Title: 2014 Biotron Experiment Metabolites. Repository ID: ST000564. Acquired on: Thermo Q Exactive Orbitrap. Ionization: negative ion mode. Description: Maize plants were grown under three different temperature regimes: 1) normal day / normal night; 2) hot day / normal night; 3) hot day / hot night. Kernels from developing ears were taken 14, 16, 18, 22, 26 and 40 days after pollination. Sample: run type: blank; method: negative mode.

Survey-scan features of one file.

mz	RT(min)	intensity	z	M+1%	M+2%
968.5767	13.92	1.8e4	-	-	-
971.4991	13.93	1.6e4	-	-	-
144.9771	13.94	4.5e4	-	-	-
96.9597	13.95	1.0e5	-	-	-
119.9469	13.95	1.6e4	-	-	-
140.9861	13.96	1.5e5	-	-	-
267.1961	13.96	4.6e4	-	-	-
142.9816	13.96	1.0e5	-	-	-
113.0113	13.96	2.0e4	-	-	-
126.0309	13.96	1.8e4	-	-	-
184.9841	13.96	1.5e4	-	-	-
129.0558	13.97	1.7e4	-	-	-
309.2067	13.97	1.3e5	1	17	-
93.0075	13.98	1.0e5	-	-	-
377.1938	13.98	2.0e4	-	-	-
539.1287	13.98	2.0e4	-	-	-
426.9237	13.98	1.7e4	-	-	-
144.9771	13.99	4.2e4	-	-	-
119.0249	13.99	2.1e4	-	-	-
138.8600	13.99	1.6e4	-	-	-
91.0265	13.99	2.7e4	-	-	-
140.9861	14.00	1.4e5	-	-	-
111.0199	14.00	1.4e5	-	-	-
75.0080	14.00	5.3e4	-	-	-
562.8978	14.00	1.7e4	-	-	-
171.9470	14.01	1.6e4	-	-	-
243.1959	14.02	9.0e4	1	23	-
379.2093	14.02	5.5e4	1	22	-
144.9770	14.02	3.9e4	-	-	-
447.1973	14.02	1.6e4	-	-	-
98.9553	14.03	7.9e4	-	-	-
112.9724	14.03	6.0e4	-	-	-
165.0408	14.03	5.6e4	-	-	-
365.2303	14.03	2.8e4	-	-	-
182.0457	14.03	1.7e4	-	-	-
233.1544	14.04	1.4e5	1	17	-
297.2432	14.04	1.3e5	1	23	-
411.9857	14.05	6.7e4	1	25	-
377.0612	14.05	2.8e4	-	-	-
100.9606	14.05	5.3e4	-	-	-
299.2222	14.05	1.9e4	-	-	-
373.0703	14.06	4.5e4	-	-	-
349.0665	14.06	2.1e4	-	-	-
139.0036	14.06	1.9e4	-	-	-
641.1216	14.07	4.3e4	1	29	-
113.0177	14.07	3.9e4	-	-	-
938.6117	14.07	3.6e4	-	-	-
94.9945	14.07	1.6e4	-	-	-
271.2275	14.07	3.2e4	-	-	-
142.9815	14.08	1.0e5	-	-	-
225.1495	14.08	5.8e4	1	19	-
767.2636	14.08	1.7e4	-	-	-
496.9854	14.08	1.7e4	-	-	-
375.0657	14.09	2.1e4	-	-	-
254.0435	14.09	2.1e4	-	-	-
443.3163	14.09	1.6e4	-	-	-
227.0772	14.09	1.8e4	-	-	-
257.1312	14.10	7.3e4	1	20	33
129.0556	14.10	1.6e4	-	-	-
937.6102	14.10	6.3e4	-	-	-
112.9536	14.10	3.6e4	-	-	-
241.1807	14.11	2.9e4	-	-	-
153.0191	14.11	1.8e4	-	-	-
140.9861	14.12	1.5e5	-	-	-
141.0306	14.13	2.3e4	-	-	-
800.5442	14.13	1.6e4	-	-	-
349.2054	14.15	2.5e4	-	-	-
291.1598	14.16	3.4e4	-	-	-
122.9756	14.16	2.0e4	-	-	-
501.1738	14.16	1.9e4	-	-	-
335.1840	14.17	2.1e4	-	-	-
99.9254	14.17	1.7e4	-	-	-
375.2209	14.17	1.7e4	-	-	-
267.1961	14.18	1.3e5	1	20	-
412.3066	14.18	1.7e4	-	-	-
283.2276	14.18	1.6e4	-	-	-
310.2107	14.18	1.5e4	-	-	-
339.2541	14.20	2.1e4	-	-	-
142.9816	14.20	1.0e5	-	-	-
229.1233	14.20	1.9e4	-	-	-
112.9544	14.22	3.5e4	-	-	-
89.0240	14.23	1.4e5	-	-	-
142.9817	14.23	1.1e5	-	-	-
385.9388	14.23	1.6e4	-	-	-
862.5513	14.23	1.5e4	-	-	-
176.8432	14.24	1.5e4	-	-	-
307.1947	14.25	2.4e4	-	-	-
112.0402	14.25	1.7e4	-	-	-
594.9640	14.26	1.0e5	-	-	-
296.2306	14.26	2.2e4	-	-	-
293.2121	14.26	8.8e4	1	22	-
247.1703	14.26	2.1e4	-	-	-
155.0210	14.27	1.6e4	-	-	-
361.2058	14.27	4.5e4	-	-	-
113.0112	14.27	1.7e4	-	-	-
98.9064	14.27	1.5e4	-	-	-
120.9963	14.28	2.8e4	-	-	-
530.9671	14.28	1.6e4	-	-	-
595.9668	14.30	1.6e4	-	-	-
405.1921	14.30	3.6e4	-	-	-
